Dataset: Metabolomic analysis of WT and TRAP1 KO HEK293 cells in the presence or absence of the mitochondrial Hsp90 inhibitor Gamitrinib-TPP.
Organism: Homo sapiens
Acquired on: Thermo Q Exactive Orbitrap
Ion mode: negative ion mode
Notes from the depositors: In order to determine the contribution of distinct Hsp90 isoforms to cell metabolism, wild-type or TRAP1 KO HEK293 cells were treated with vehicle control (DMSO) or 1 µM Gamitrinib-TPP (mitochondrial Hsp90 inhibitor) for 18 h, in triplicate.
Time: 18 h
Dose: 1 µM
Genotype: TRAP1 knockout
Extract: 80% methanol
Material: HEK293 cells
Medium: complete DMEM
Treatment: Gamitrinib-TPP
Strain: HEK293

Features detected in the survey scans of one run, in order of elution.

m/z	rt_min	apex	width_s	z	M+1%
313.931	9.61	9.4e4	25	-	-
233.978	9.61	6.3e4	32	-	-
145.062	9.61	5.9e4	13	-	-
310.902	9.61	5.2e4	21	-	-
302.948	9.61	3.5e4	42	-	-
314.928	9.61	3.1e4	34	-	-
442.993	9.61	2.5e4	34	-	-
139.023	9.61	2.5e4	20	-	-
99.006	9.63	2.8e5	79	-	-
174.955	9.63	2.2e5	35	-	-
238.093	9.63	1.6e5	25	-	-
204.971	9.63	1.1e5	43	-	-
469.030	9.63	7.1e4	42	-	-
288.909	9.63	5.9e4	24	-	-
220.945	9.63	5.0e4	32	-	-
426.961	9.63	4.6e4	40	-	-
141.024	9.63	3.7e4	33	-	-
205.083	9.63	3.2e4	7	-	-
450.980	9.63	2.8e4	28	-	-
133.052	9.63	2.6e4	29	-	-
212.929	9.63	2.4e4	25	-	-
396.983	9.63	2.3e4	26	-	-
155.947	9.65	3.5e4	34	-	-
211.931	9.65	2.7e4	34	-	-
237.951	9.65	2.4e4	24	-	-
222.135	9.67	7.4e4	20	-	-
194.906	9.70	2.5e5	37	-	-
286.974	9.70	7.5e4	43	-	-
185.057	9.70	2.5e4	20	-	-
440.949	9.70	2.3e4	20	-	-
159.030	9.70	2.2e4	64	-	-
206.067	9.72	4.8e4	12	-	-
314.982	9.72	2.7e4	63	-	-
141.030	9.74	1.5e5	34	-	-
447.035	9.74	4.5e4	69	-	-
485.004	9.74	3.0e4	40	-	-
115.023	9.76	3.6e4	40	-	-
365.032	9.78	8.6e4	70	-	-
410.987	9.78	7.7e4	42	-	-
175.072	9.78	7.2e4	12	-	-
198.976	9.78	5.8e4	26	-	-
291.008	9.78	3.2e4	75	-	-
282.958	9.78	3.2e4	27	-	-
492.991	9.78	3.0e4	57	-	-
358.946	9.78	2.9e4	37	-	-
150.031	9.78	2.4e4	22	-	-
215.010	9.80	2.9e5	821	-	-
345.016	9.80	1.6e5	43	-	-
181.029	9.80	1.5e5	12	-	-
328.984	9.80	1.3e5	43	-	-
383.115	9.80	1.0e5	14	1	21
178.973	9.80	8.6e4	28	-	-
403.000	9.80	7.3e4	33	-	-
360.990	9.80	5.4e4	39	-	-
280.978	9.80	4.9e4	39	-	-
252.066	9.80	3.9e4	13	-	-
418.967	9.80	2.9e4	32	-	-
263.013	9.83	2.0e5	47	-	-
312.823	9.83	3.1e4	56	-	-
388.030	9.83	2.9e4	43	-	-
320.997	9.85	1.5e5	23	-	-
118.970	9.85	1.1e5	76	-	-
135.031	9.85	5.2e4	12	-	-
115.007	9.85	3.5e4	108	-	-
362.982	9.85	2.6e4	34	-	-
182.046	9.85	2.3e4	47	-	-
201.038	9.87	1.3e5	24	-	-
246.042	9.87	1.0e5	13	-	-
89.022	9.87	6.7e4	16	-	-
91.030	9.87	5.7e4	107	-	-
342.120	9.87	3.2e4	13	-	-
144.981	9.87	2.6e4	112	-	-
440.949	9.87	2.4e4	9	-	-
99.028	9.87	2.3e4	14	-	-
387.026	9.89	2.2e5	45	-	-
143.021	9.89	1.2e5	329	-	-
179.048	9.89	1.2e5	15	-	-
427.019	9.89	5.4e4	47	-	-
307.084	9.89	4.5e4	19	-	-
359.036	9.89	3.9e4	18	-	-
133.992	9.89	3.5e4	56	-	-
156.041	9.89	2.7e4	77	-	-
243.055	9.91	1.8e5	41	-	-
343.062	9.91	6.3e4	20	-	-
209.004	9.91	5.7e4	74	-	-
217.019	9.91	4.4e4	26	-	-
243.049	9.91	4.2e4	27	-	-
260.975	9.91	3.8e4	21	-	-
328.045	9.91	3.7e4	12	-	-
188.101	9.91	3.6e4	37	-	-
443.010	9.91	3.5e4	17	-	-
299.099	9.91	2.8e4	18	-	-
153.017	9.94	2.0e5	24	-	-
116.929	9.94	1.9e5	86	-	-
238.994	9.94	1.3e5	24	-	-
337.054	9.94	7.8e4	26	-	-
215.047	9.94	6.6e4	24	-	-
215.115	9.94	4.1e4	25	-	-
141.025	9.94	3.7e4	15	-	-
325.184	9.94	3.5e4	57	-	-
